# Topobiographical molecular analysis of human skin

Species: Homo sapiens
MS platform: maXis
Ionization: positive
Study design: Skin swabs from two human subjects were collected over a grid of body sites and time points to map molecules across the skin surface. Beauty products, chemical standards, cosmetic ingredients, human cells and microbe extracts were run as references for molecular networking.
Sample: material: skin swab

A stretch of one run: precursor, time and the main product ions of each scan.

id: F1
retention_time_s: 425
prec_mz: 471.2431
Ion m/z|height
133.084|30.65
273.160|27.42
283.266|53.23
284.267|45.17
301.264|30.65
348.326|30.65
369.294|51.60
370.306|22.58
391.181|33.87
391.275|66.13
392.287|25.80
392.372|100.00
393.376|24.20
401.221|37.10
428.292|35.48
452.243|32.25
469.213|27.42
END

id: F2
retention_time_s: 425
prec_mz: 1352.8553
Ion m/z|height
347.314|23.60
364.342|42.43
369.297|56.10
370.302|14.67
444.299|46.44
449.254|100.00
450.257|29.30
471.235|15.21
811.526|46.92
812.529|20.78
817.545|30.96
818.549|12.54
908.510|20.91
909.518|12.87
913.465|75.68
914.466|35.72
915.470|16.69
1352.837|17.76
END

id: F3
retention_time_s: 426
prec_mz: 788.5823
Ion m/z|height
124.078|6.73
133.087|20.76
168.110|6.43
177.111|25.29
199.125|6.43
221.137|6.58
243.152|13.89
265.167|6.43
274.175|6.87
283.263|100.00
284.267|29.83
311.294|28.22
312.295|15.21
347.315|9.21
353.218|6.14
449.253|7.60
771.542|39.04
772.541|23.54
END

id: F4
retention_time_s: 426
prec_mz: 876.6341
Ion m/z|height
165.083|6.68
283.263|57.08
284.265|6.94
285.272|8.74
311.294|9.00
324.323|7.71
369.298|100.00
370.205|6.94
370.299|27.00
427.385|7.97
444.289|9.25
449.253|75.34
450.257|30.59
451.252|14.14
471.235|7.45
859.601|20.83
860.608|14.90
876.624|72.22
END

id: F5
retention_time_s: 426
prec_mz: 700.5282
Ion m/z|height
133.088|9.24
155.100|5.45
168.111|8.06
177.112|7.35
204.891|5.45
221.137|7.58
274.175|5.45
277.165|5.45
283.263|100.00
284.265|26.78
285.271|8.77
311.291|18.73
312.292|9.48
527.363|6.63
533.404|8.06
683.487|55.91
684.495|17.30
700.520|43.60
END

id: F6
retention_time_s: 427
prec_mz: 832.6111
Ion m/z|height
109.111|4.62
117.089|4.26
133.085|6.40
146.092|4.09
177.111|6.04
283.263|100.00
284.266|18.82
311.293|15.62
369.292|4.62
447.272|4.62
471.803|4.26
515.265|9.77
581.307|7.10
809.463|4.26
815.573|21.14
816.577|14.92
817.583|4.26
830.525|4.79
END

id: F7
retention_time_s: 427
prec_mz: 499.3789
Ion m/z|height
107.077|10.99
177.089|14.28
178.115|12.82
413.261|10.99
414.325|11.72
418.236|15.01
438.179|15.38
438.245|10.25
490.861|93.41
491.358|58.59
491.860|33.33
493.284|11.72
493.337|32.59
493.841|16.85
496.309|12.08
496.803|9.16
497.319|13.18
499.372|100.00
END

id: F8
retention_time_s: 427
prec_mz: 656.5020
Ion m/z|height
124.083|4.83
133.086|10.19
168.105|4.62
177.111|8.09
188.104|4.62
199.125|7.04
210.117|5.36
221.140|4.20
283.179|3.89
283.262|100.00
284.266|15.44
311.293|17.02
312.298|5.88
401.331|3.78
639.467|23.54
640.472|12.08
641.476|6.09
656.493|26.37
END

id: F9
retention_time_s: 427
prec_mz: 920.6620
Ion m/z|height
247.934|16.52
283.264|100.00
284.270|27.03
413.323|41.75
414.324|13.21
433.942|20.12
453.952|16.21
454.942|12.61
543.962|15.61
545.958|19.82
565.971|40.84
677.981|40.84
789.990|40.55
790.995|17.11
903.624|13.51
917.111|13.51
917.622|17.71
920.654|68.75
END

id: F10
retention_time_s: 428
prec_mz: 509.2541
Ion m/z|height
163.029|13.78
251.169|17.79
253.188|20.89
255.235|12.89
269.180|34.67
271.195|39.56
272.199|24.90
283.259|18.67
287.191|40.90
289.208|53.78
290.211|19.56
297.210|18.23
315.222|16.00
357.298|13.78
360.247|12.45
429.297|100.00
430.301|56.00
431.298|22.67
END

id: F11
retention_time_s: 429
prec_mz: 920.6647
Ion m/z|height
133.086|18.05
283.264|92.82
284.265|30.49
311.295|18.84
321.928|36.11
324.324|10.88
339.944|7.38
413.325|7.96
453.949|9.71
454.948|12.43
545.956|16.50
565.956|20.78
677.978|27.95
678.978|8.74
789.996|26.42
807.989|8.93
903.623|11.65
920.652|100.00
END

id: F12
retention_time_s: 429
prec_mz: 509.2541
Ion m/z|height
251.166|11.06
252.170|6.20
253.182|15.71
269.180|19.03
271.197|26.76
272.203|8.85
283.265|16.81
287.189|13.94
289.203|17.48
290.177|5.53
290.214|11.72
305.204|8.18
315.223|5.53
429.293|31.20
430.301|14.60
431.295|8.63
507.323|5.53
509.249|100.00
END

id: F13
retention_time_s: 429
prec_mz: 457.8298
Ion m/z|height
155.098|15.14
210.118|10.21
340.707|17.25
348.717|10.21
349.729|13.73
351.197|25.34
352.356|23.60
359.195|10.21
438.313|14.78
446.831|100.00
447.332|41.19
447.837|21.48
448.336|11.62
449.308|66.55
449.814|36.28
450.307|23.94
455.340|21.48
455.845|42.97
END

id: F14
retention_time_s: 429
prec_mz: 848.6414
Ion m/z|height
117.089|2.62
133.084|3.27
177.111|2.69
283.263|6.62
285.277|2.10
311.296|2.82
359.251|2.49
445.259|2.62
447.304|2.62
509.247|7.20
510.251|3.99
511.261|2.62
751.497|3.08
831.603|10.61
832.604|3.73
833.607|3.41
846.548|2.42
848.632|100.00
END

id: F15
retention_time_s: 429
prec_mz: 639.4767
Ion m/z|height
109.098|11.40
145.084|13.61
177.114|15.19
189.111|13.29
232.127|8.86
233.133|12.02
240.769|7.59
276.150|8.23
283.263|100.00
284.270|31.32
287.182|8.54
306.696|9.18
311.291|10.13
445.249|8.86
445.343|13.29
490.371|12.34
492.909|7.59
507.399|7.59
END

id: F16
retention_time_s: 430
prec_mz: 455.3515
Ion m/z|height
177.111|16.20
201.110|10.93
232.130|10.12
319.245|11.33
329.297|15.38
340.209|13.77
348.711|11.74
349.225|13.77
351.201|20.24
352.356|39.28
353.358|10.12
446.832|100.00
447.335|69.24
447.839|21.06
449.309|35.62
449.812|42.92
452.269|11.33
455.346|34.42
END

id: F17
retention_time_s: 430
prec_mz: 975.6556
Ion m/z|height
102.076|4.42
133.088|17.13
177.113|5.52
195.121|22.24
391.341|41.85
392.342|7.73
408.368|67.82
409.372|31.49
413.324|100.00
414.325|17.41
447.298|5.80
485.344|10.08
488.326|91.85
489.328|25.15
490.325|5.11
493.280|43.77
509.244|6.77
515.264|5.66
END

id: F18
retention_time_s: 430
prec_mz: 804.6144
Ion m/z|height
133.085|4.71
177.112|7.29
221.140|1.89
232.143|1.89
265.163|2.64
283.264|10.81
284.264|2.70
285.277|1.89
311.294|5.09
329.301|3.65
736.034|2.26
740.091|2.01
787.576|15.47
788.576|2.76
789.585|3.77
798.046|3.20
798.551|2.70
804.606|100.00
END

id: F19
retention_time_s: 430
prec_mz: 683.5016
Ion m/z|height
99.042|3.52
133.085|5.14
145.084|4.99
189.112|5.73
195.120|3.38
196.131|3.38
199.138|3.67
233.137|6.02
283.263|100.00
284.267|25.42
285.264|5.14
304.701|3.96
345.206|10.57
345.300|3.52
346.207|5.58
475.719|4.85
489.380|3.96
596.444|4.11
END

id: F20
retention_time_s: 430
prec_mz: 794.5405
Ion m/z|height
144.077|2.24
283.259|7.28
284.264|6.00
285.270|3.60
311.294|10.49
312.289|2.24
483.714|2.48
537.285|14.97
538.286|3.44
707.947|2.24
761.181|3.28
773.544|2.56
774.546|3.20
787.838|2.96
789.172|4.80
790.579|5.61
791.582|6.48
794.535|100.00
END

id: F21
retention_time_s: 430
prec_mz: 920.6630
Ion m/z|height
247.934|7.93
283.264|90.58
284.264|15.54
311.295|11.41
319.933|8.10
321.931|12.23
413.330|6.94
433.944|7.44
453.954|12.23
545.962|12.40
565.963|11.41
566.960|6.77
677.975|27.44
678.982|6.45
790.001|33.06
903.624|31.91
904.637|10.91
920.651|100.00
END

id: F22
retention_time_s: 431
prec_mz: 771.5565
Ion m/z|height
133.088|14.38
177.116|24.32
189.114|13.11
234.138|9.09
277.162|9.94
283.263|100.00
284.266|29.81
295.187|5.50
308.181|5.92
312.296|9.30
326.213|5.08
339.085|5.50
416.347|6.13
427.261|5.29
472.382|5.92
576.732|5.08
762.152|5.29
771.545|38.48
END

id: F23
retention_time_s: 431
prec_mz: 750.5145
Ion m/z|height
177.111|1.75
283.260|3.12
284.266|5.70
285.274|2.71
311.293|2.62
312.298|2.07
415.252|1.61
433.059|1.38
493.262|10.53
494.270|1.75
661.447|1.52
729.531|3.17
730.525|2.85
746.553|6.07
747.556|5.38
748.538|1.61
748.855|1.56
750.507|100.00
END

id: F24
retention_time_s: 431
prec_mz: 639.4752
Ion m/z|height
133.086|4.58
145.088|4.38
177.109|4.28
178.113|3.59
189.108|2.89
233.137|4.08
251.147|3.88
283.146|2.59
283.263|100.00
284.268|20.72
285.268|2.99
309.278|2.99
333.213|3.29
405.250|5.58
416.343|2.59
433.361|3.69
595.441|4.28
639.471|18.73
END

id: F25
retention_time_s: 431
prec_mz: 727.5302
Ion m/z|height
117.093|5.92
133.085|19.69
145.086|8.71
152.062|6.10
177.110|17.77
189.114|9.06
215.130|7.67
221.138|13.94
233.136|11.50
283.263|100.00
284.266|25.10
311.292|12.55
312.294|6.62
330.214|5.92
345.304|9.75
383.308|9.75
724.151|6.10
724.487|8.71
END

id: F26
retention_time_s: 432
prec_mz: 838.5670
Ion m/z|height
133.086|2.99
283.264|4.19
284.262|3.69
285.266|2.69
309.275|3.49
515.262|5.09
516.258|5.09
581.315|11.38
582.318|5.49
701.403|2.49
703.621|2.79
727.810|2.60
817.588|4.79
833.601|2.89
834.606|8.38
835.605|10.98
836.618|3.19
838.559|100.00
END

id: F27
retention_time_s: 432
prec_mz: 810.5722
Ion m/z|height
177.110|6.15
181.127|3.98
243.148|4.34
283.262|14.64
309.280|9.59
311.293|5.79
339.204|5.06
421.246|3.98
472.239|4.88
693.762|4.34
696.110|4.34
742.613|4.88
802.155|4.16
806.548|4.88
806.612|12.66
807.622|8.32
809.026|5.24
810.564|100.00
END

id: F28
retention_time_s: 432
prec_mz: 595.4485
Ion m/z|height
133.086|5.79
177.117|4.68
189.114|4.19
221.142|3.82
251.144|6.03
257.139|2.83
265.816|3.57
283.264|100.00
284.266|25.61
285.270|3.82
309.848|3.33
311.300|7.51
345.300|3.82
401.322|3.33
403.269|3.20
427.282|2.96
585.834|3.08
595.442|11.94
END

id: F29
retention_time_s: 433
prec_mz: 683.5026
Ion m/z|height
133.085|18.33
145.087|15.42
146.092|7.09
166.090|6.25
177.114|8.89
189.115|5.14
221.138|10.42
233.138|4.58
283.263|100.00
284.268|26.25
311.295|25.98
312.297|12.22
345.208|17.22
383.319|7.50
415.344|6.95
445.353|8.06
639.478|4.86
683.493|36.94
END

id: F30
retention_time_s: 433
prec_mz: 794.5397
Ion m/z|height
283.264|5.29
284.265|2.27
285.271|3.02
309.279|2.67
310.285|1.61
311.294|1.51
393.911|1.36
463.346|1.46
537.289|8.12
538.287|2.47
539.294|1.71
706.475|1.41
773.556|2.52
790.574|5.75
791.578|2.47
792.103|1.56
792.582|1.46
794.533|100.00
END

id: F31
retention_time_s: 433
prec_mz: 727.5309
Ion m/z|height
131.071|11.83
133.087|27.39
145.087|7.24
177.110|5.30
189.112|16.43
221.143|5.48
233.141|7.07
251.151|6.01
283.263|100.00
284.264|30.40
309.278|8.13
311.290|5.48
327.295|5.48
427.336|5.65
685.511|5.30
723.511|12.19
724.465|9.19
724.517|6.01
END

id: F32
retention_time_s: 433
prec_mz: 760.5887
Ion m/z|height
133.085|2.86
134.093|2.57
177.114|4.52
221.135|2.06
267.180|2.00
283.265|4.17
285.277|3.60
286.284|2.57
309.192|2.06
312.297|2.00
329.299|2.23
353.212|2.17
397.241|1.60
547.334|2.63
590.375|1.95
743.550|11.44
744.555|3.49
760.578|100.00
END

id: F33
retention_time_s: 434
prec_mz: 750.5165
Ion m/z|height
254.147|1.25
259.119|1.53
265.163|1.34
283.264|6.85
284.266|2.69
309.281|4.12
311.293|2.30
405.213|1.44
450.244|1.97
493.263|11.99
494.267|3.16
495.282|1.49
661.458|1.44
705.473|1.63
729.533|1.87
746.550|2.59
747.548|2.73
750.506|100.00
END

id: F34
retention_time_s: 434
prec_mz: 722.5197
Ion m/z|height
133.087|2.97
177.114|2.81
189.110|3.52
221.143|2.73
232.130|2.97
283.264|28.27
309.278|2.50
523.285|2.58
701.529|4.61
712.453|4.30
718.489|2.81
718.555|11.95
718.998|6.56
719.501|6.56
719.558|9.14
719.988|4.77
720.971|11.33
722.510|100.00
END

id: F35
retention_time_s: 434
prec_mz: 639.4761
Ion m/z|height
133.085|9.30
145.086|7.74
171.141|4.60
177.112|3.72
189.113|10.77
233.140|3.72
283.263|100.00
284.267|22.33
285.274|4.02
295.174|4.02
311.292|7.45
345.295|3.72
357.304|4.02
383.313|4.41
389.335|3.23
595.446|4.80
596.447|3.82
639.469|26.25
END

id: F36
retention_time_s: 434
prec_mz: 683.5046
Ion m/z|height
133.087|14.82
145.084|7.52
189.113|12.79
251.152|7.63
283.263|100.00
284.267|27.49
285.274|9.31
309.279|5.28
311.291|10.89
312.296|3.81
345.205|10.21
471.367|4.94
489.381|5.05
639.469|4.60
665.476|5.50
666.483|4.71
679.483|4.04
680.489|6.51
END

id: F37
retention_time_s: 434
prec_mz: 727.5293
Ion m/z|height
101.060|6.56
133.088|10.33
177.114|10.00
189.110|10.00
195.131|6.88
215.128|6.07
233.136|5.90
277.163|6.72
283.263|100.00
284.267|25.59
285.267|5.90
309.276|47.05
383.235|6.23
683.503|11.80
709.512|9.84
723.517|21.14
724.509|11.15
727.521|26.73
END

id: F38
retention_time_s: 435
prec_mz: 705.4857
Ion m/z|height
145.086|0.53
283.261|4.24
284.264|2.74
285.266|1.96
309.279|1.76
449.237|3.33
450.233|1.29
467.238|0.62
684.498|1.93
685.504|2.26
686.509|0.67
701.525|1.58
702.523|2.65
703.525|0.99
705.476|100.00
END

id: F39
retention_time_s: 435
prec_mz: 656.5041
Ion m/z|height
133.086|9.31
145.085|2.89
177.112|7.92
221.138|2.81
265.165|2.47
283.263|100.00
284.267|22.73
285.277|6.73
311.292|6.27
329.303|4.48
459.283|3.32
639.468|59.77
640.472|26.42
641.471|3.80
656.497|25.22
END

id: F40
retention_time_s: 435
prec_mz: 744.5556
Ion m/z|height
133.086|5.22
177.111|2.73
283.263|100.00
284.266|21.08
285.264|2.25
339.189|2.01
415.340|2.41
639.475|2.17
727.519|46.19
728.523|19.08
729.524|6.51
END

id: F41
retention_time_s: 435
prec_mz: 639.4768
Ion m/z|height
133.084|20.21
145.086|7.29
177.111|6.90
195.126|5.34
221.134|4.28
283.263|100.00
284.266|21.47
311.292|10.21
312.299|3.31
327.282|3.79
389.318|3.40
401.325|5.44
427.336|6.81
489.374|3.59
621.462|4.57
635.474|4.96
636.468|5.15
639.467|26.05
END

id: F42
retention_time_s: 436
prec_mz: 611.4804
Ion m/z|height
133.085|11.51
145.085|2.96
177.111|11.18
197.229|2.26
221.139|4.59
265.162|3.44
283.263|100.00
284.267|21.77
285.278|7.44
329.303|8.22
401.326|3.07
415.254|5.07
534.287|2.33
567.447|2.19
595.441|55.22
596.444|17.32
597.446|5.59
611.474|17.48
END

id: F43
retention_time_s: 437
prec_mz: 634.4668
Ion m/z|height
133.083|17.08
177.113|9.55
189.111|8.33
243.143|7.11
254.143|8.33
283.261|95.12
284.264|9.96
307.222|7.11
309.279|68.89
310.282|7.93
311.299|10.16
351.240|7.11
427.345|6.71
441.271|7.11
621.457|45.53
624.907|12.81
632.917|22.16
634.458|100.00
END

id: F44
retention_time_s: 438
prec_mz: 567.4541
Ion m/z|height
133.086|36.47
177.112|28.39
197.227|8.15
221.139|8.69
241.252|7.35
265.163|10.82
283.264|100.00
284.268|27.12
285.278|26.46
329.304|8.82
371.226|19.43
372.228|7.35
401.328|7.35
445.352|10.22
523.421|12.76
551.414|39.94
552.419|15.89
567.448|34.20
END

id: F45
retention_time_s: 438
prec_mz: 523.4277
Ion m/z|height
133.086|100.00
177.113|81.49
197.225|17.88
221.139|21.95
239.146|13.21
241.251|19.71
283.173|20.53
283.263|76.61
285.278|47.14
286.283|10.97
309.191|11.79
327.202|57.32
328.204|20.53
329.300|25.61
435.359|12.19
507.387|15.44
508.392|11.38
523.421|98.39
END

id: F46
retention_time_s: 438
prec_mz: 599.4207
Ion m/z|height
133.085|4.32
155.098|3.20
177.115|2.91
273.137|3.48
283.263|12.60
284.266|18.14
285.270|5.73
310.278|4.32
311.291|6.11
312.301|3.67
313.178|2.82
317.159|5.36
353.221|3.67
403.198|3.67
446.354|4.70
596.442|4.42
597.449|4.61
599.413|100.00
END

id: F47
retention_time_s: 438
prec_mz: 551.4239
Ion m/z|height
145.018|6.65
145.086|7.90
171.136|15.58
253.183|6.65
271.193|12.37
283.262|100.00
284.266|28.98
287.189|5.96
289.202|14.55
309.276|22.22
315.219|8.36
333.233|5.84
359.245|6.19
401.325|6.87
445.354|8.70
473.328|8.59
474.322|6.76
548.412|10.88
END

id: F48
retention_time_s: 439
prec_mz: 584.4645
Ion m/z|height
133.086|14.98
177.112|9.61
221.137|9.98
265.163|4.34
283.262|13.31
285.276|8.87
329.305|7.12
353.215|4.44
371.228|7.76
372.224|4.81
457.350|12.20
458.359|4.53
502.376|5.27
553.264|4.44
567.447|67.19
568.448|20.34
577.900|5.55
584.473|100.00
END

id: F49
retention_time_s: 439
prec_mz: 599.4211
Ion m/z|height
133.088|3.81
177.105|4.24
190.039|2.61
199.124|3.05
221.142|2.72
231.122|2.72
232.127|2.72
282.189|2.61
283.262|21.33
284.265|15.99
285.270|6.53
311.295|3.27
317.704|2.72
353.217|3.05
359.243|3.16
596.452|3.48
597.301|4.79
599.413|100.00
END

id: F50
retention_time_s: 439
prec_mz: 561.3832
Ion m/z|height
171.141|8.92
177.110|14.13
257.247|8.92
283.175|18.59
283.259|15.24
285.276|11.15
307.262|41.63
308.269|10.41
329.308|11.53
405.257|8.92
435.362|16.73
479.330|9.30
479.393|18.21
480.423|29.38
481.433|13.75
517.342|19.33
545.403|18.21
559.288|100.00
END

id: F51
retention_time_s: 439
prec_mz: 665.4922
Ion m/z|height
149.132|4.82
165.111|4.63
177.113|8.15
189.114|7.97
210.118|4.82
239.151|6.67
251.147|7.59
295.169|6.11
309.279|100.00
310.282|38.53
311.289|11.11
463.663|4.63
552.666|4.44
559.408|7.78
661.446|16.66
662.455|24.44
663.456|18.15
665.486|31.67
END

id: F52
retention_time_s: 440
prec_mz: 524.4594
Ion m/z|height
113.129|7.66
125.133|7.47
133.085|34.85
134.087|8.62
161.122|6.90
177.111|30.27
197.226|13.60
198.229|8.04
221.135|25.68
239.149|6.51
241.252|9.00
283.176|19.73
285.277|29.31
327.202|19.35
329.303|15.89
479.395|100.00
480.399|38.12
481.395|9.58
END

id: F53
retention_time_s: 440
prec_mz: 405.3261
Ion m/z|height
113.132|6.09
133.084|6.09
135.098|6.93
151.098|11.63
169.195|6.65
177.112|8.86
195.121|24.66
197.226|6.09
241.254|5.26
257.240|5.82
285.280|11.08
329.294|3.60
347.323|6.09
363.328|5.26
380.117|5.26
391.341|100.00
391.425|5.54
392.359|4.71
END

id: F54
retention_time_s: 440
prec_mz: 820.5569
Ion m/z|height
289.091|1.99
310.283|3.69
311.279|3.98
312.284|1.62
495.264|1.99
509.272|2.21
537.289|12.25
538.289|1.99
563.529|1.92
623.320|1.62
793.942|1.77
800.569|2.73
802.677|1.77
816.600|6.42
817.480|3.76
817.592|3.24
818.595|2.07
820.545|100.00
END

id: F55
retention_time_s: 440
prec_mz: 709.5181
Ion m/z|height
133.085|22.71
145.086|17.24
177.112|29.59
189.110|11.49
215.126|10.63
233.137|10.06
243.153|10.63
309.185|8.91
309.278|100.00
310.282|43.68
311.293|48.56
312.294|22.71
429.252|8.62
652.429|10.92
707.370|10.92
707.460|11.21
707.961|13.79
709.508|81.59
END

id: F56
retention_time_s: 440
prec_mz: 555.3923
Ion m/z|height
181.036|9.09
207.052|11.43
269.179|8.31
271.190|35.84
283.181|11.95
283.266|16.88
284.267|12.21
287.192|13.50
289.205|30.13
297.206|8.83
305.203|8.83
311.287|8.31
315.219|19.48
404.282|8.83
473.323|23.63
479.391|32.47
553.271|100.00
555.386|99.46
END

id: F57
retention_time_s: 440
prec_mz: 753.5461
Ion m/z|height
95.081|7.58
101.060|8.42
119.083|9.69
133.085|15.58
145.088|8.63
189.115|8.84
277.157|6.32
309.279|100.00
310.282|29.88
311.294|30.74
312.297|8.63
515.395|6.95
701.388|6.32
709.517|6.74
749.459|6.11
749.829|5.90
750.485|10.74
753.535|32.84
END

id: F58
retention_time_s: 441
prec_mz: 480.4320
Ion m/z|height
113.132|3.57
133.086|37.06
177.111|21.91
178.116|3.74
195.121|3.51
197.225|3.34
221.135|3.68
239.149|14.60
240.153|2.62
241.253|5.63
283.176|21.29
285.278|11.65
286.282|4.01
329.305|4.13
391.343|6.08
435.368|54.49
436.374|12.82
480.425|100.00
END

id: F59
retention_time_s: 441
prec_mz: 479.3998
Ion m/z|height
127.149|16.27
133.086|48.46
155.181|7.59
177.111|29.66
195.124|9.22
197.224|5.61
221.136|9.41
239.149|30.93
241.250|6.33
283.174|23.51
284.176|7.78
285.277|13.93
286.282|5.43
329.302|8.14
435.368|100.00
436.368|15.92
476.326|6.51
479.395|30.20
END

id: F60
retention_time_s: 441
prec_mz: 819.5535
Ion m/z|height
103.076|1.28
177.114|1.28
215.127|1.40
273.136|1.28
309.277|6.66
310.282|6.31
413.322|1.69
537.281|8.12
538.281|1.87
539.273|1.34
701.391|1.40
798.578|3.04
799.566|1.69
800.560|2.51
815.601|5.43
816.607|6.19
817.600|2.34
819.545|100.00
END

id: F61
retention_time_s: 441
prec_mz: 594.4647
Ion m/z|height
189.043|18.12
207.053|7.34
233.071|9.28
251.081|6.44
253.185|9.43
271.192|14.22
283.262|8.83
289.206|6.14
297.202|5.54
309.279|100.00
310.285|19.01
315.219|9.28
359.247|7.93
427.340|5.84
517.347|13.02
577.432|45.95
578.432|24.10
579.436|9.88
END

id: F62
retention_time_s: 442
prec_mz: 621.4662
Ion m/z|height
109.102|6.32
133.087|9.25
145.087|9.49
189.112|6.08
295.170|7.54
309.277|100.00
310.281|22.63
311.298|7.06
339.202|7.06
365.310|8.27
471.372|9.49
479.391|9.74
480.387|8.03
524.443|13.13
540.435|15.33
541.440|6.57
545.398|15.09
619.286|8.03
END

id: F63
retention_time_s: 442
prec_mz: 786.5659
Ion m/z|height
97.100|3.85
143.107|47.63
144.110|3.70
171.139|18.49
172.140|3.85
189.111|5.03
199.169|24.71
200.171|9.17
227.200|100.00
228.201|21.01
233.141|5.18
369.295|8.58
370.299|6.06
591.331|3.99
769.531|24.71
770.533|13.46
771.546|5.47
786.555|94.24
END

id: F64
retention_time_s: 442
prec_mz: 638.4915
Ion m/z|height
109.101|3.01
133.087|3.70
145.085|4.90
177.109|3.95
189.108|3.95
274.188|2.66
309.279|100.00
310.280|26.81
311.292|9.71
361.185|3.18
365.307|2.49
409.332|4.55
427.336|2.84
441.353|2.49
621.456|58.94
622.459|25.61
623.465|5.84
631.421|2.58
END

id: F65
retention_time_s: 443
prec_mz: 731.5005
Ion m/z|height
99.043|1.08
177.109|0.98
271.190|1.01
309.277|2.58
310.281|3.79
311.285|1.34
312.299|0.73
449.234|6.14
450.245|0.77
521.251|1.15
535.278|0.73
647.332|0.70
710.507|2.37
711.514|1.97
727.538|1.66
728.470|0.96
728.534|2.44
731.491|100.00
END

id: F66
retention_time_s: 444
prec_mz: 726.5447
Ion m/z|height
133.086|4.19
143.106|5.05
171.137|7.11
177.111|6.65
189.110|4.92
199.169|11.36
200.174|2.99
227.199|9.70
233.139|4.79
309.278|100.00
310.279|26.64
311.292|12.09
312.301|4.05
709.509|74.56
710.513|33.03
711.511|7.11
718.787|2.92
726.535|82.18
END

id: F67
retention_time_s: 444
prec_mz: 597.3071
Ion m/z|height
189.042|16.04
207.051|10.82
233.067|17.54
251.166|6.59
271.192|9.08
297.208|6.47
309.279|100.00
310.284|33.20
311.290|6.84
315.222|7.59
359.246|15.80
427.346|6.47
471.371|7.71
517.346|25.61
518.351|10.20
553.434|6.09
577.431|23.13
578.430|22.01
END

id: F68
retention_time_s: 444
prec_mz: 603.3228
Ion m/z|height
133.084|22.57
177.113|16.32
285.281|14.06
303.290|15.45
304.286|7.12
311.290|16.32
327.201|21.18
328.211|9.20
435.365|7.29
479.404|7.81
483.373|13.72
523.419|86.96
524.446|46.36
525.458|24.13
599.411|19.45
600.416|77.59
601.418|38.18
603.314|100.00
END

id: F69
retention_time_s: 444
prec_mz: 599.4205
Ion m/z|height
133.085|3.40
177.113|3.99
189.041|2.54
221.137|1.63
233.068|1.63
251.081|3.02
253.182|1.75
271.195|1.54
277.092|1.45
285.277|2.51
289.204|2.78
310.283|1.83
327.203|4.08
517.346|4.32
523.420|15.36
524.421|1.48
597.297|14.64
599.412|100.00
END

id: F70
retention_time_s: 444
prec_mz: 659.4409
Ion m/z|height
133.085|5.32
171.138|3.20
199.168|3.88
205.001|4.23
207.017|2.86
209.008|3.00
243.144|3.13
251.041|5.59
309.193|3.20
311.295|25.37
312.298|5.52
488.294|2.73
515.321|5.73
584.476|4.09
615.370|3.13
656.492|2.66
656.743|2.66
659.433|100.00
END

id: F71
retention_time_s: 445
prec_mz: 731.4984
Ion m/z|height
227.210|0.87
272.220|0.87
309.277|3.73
310.281|4.87
311.225|1.04
311.287|1.54
405.211|1.17
449.233|3.12
450.233|0.97
634.463|1.28
647.338|1.01
710.515|2.52
711.512|3.42
727.539|1.54
728.142|1.41
728.465|0.94
728.539|1.31
731.492|100.00
END

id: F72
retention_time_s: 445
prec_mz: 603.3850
Ion m/z|height
133.085|14.81
177.113|9.53
197.226|3.22
221.138|4.97
241.254|3.05
265.165|4.15
285.279|11.88
309.188|2.96
311.292|6.07
327.199|17.14
329.304|9.41
330.307|3.81
523.420|100.00
524.424|27.05
525.426|5.17
599.408|5.75
600.416|27.66
601.419|10.66
END

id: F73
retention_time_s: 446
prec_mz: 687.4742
Ion m/z|height
189.042|1.84
221.141|1.33
251.078|1.33
309.280|4.34
310.286|2.56
311.291|2.46
331.176|1.59
405.209|3.11
561.376|1.68
571.418|5.37
589.429|53.47
590.432|15.56
591.434|4.69
666.484|1.42
667.481|1.46
683.514|1.52
685.350|3.75
687.466|100.00
END

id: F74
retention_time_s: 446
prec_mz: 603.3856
Ion m/z|height
133.086|14.01
177.112|13.21
197.226|4.11
221.136|10.26
283.171|3.45
285.278|11.58
309.193|5.03
311.295|22.85
327.200|20.83
328.204|3.66
329.304|9.09
479.396|4.11
523.420|100.00
524.424|39.16
525.425|10.26
599.416|4.77
600.416|25.95
601.418|11.18
END
